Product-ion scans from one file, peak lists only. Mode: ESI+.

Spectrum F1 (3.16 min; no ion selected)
high, 33-100%: 346.3000

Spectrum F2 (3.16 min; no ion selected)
high, 33-100%: 184.1000

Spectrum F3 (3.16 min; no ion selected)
high, 33-100%: 184.1000

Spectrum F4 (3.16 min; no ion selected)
high, 33-100%: 184.1000

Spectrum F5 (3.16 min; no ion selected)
high, 33-100%: 184.1000

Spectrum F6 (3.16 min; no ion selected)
high, 33-100%: 184.1000

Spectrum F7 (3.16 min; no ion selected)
high, 33-100%: 184.1000

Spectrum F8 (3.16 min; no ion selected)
high, 33-100%: 184.1000

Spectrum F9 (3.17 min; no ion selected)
high, 33-100%: 346.3000

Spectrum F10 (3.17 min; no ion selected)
high, 33-100%: 627.5000

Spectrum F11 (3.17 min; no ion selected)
high, 33-100%: 649.5000

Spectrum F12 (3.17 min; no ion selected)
high, 33-100%: 623.5000

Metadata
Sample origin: Mus musculus
Mass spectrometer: Agilent 6460 QQQ
Material: liver metabolite extract with MED1 condensates
Extract: no heat step
Method: standard dilution 1 in 300
Metabolite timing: added before incubation
Treatment: MED1 low-complexity domain with 150 nM RNA
Fraction: condensate
Data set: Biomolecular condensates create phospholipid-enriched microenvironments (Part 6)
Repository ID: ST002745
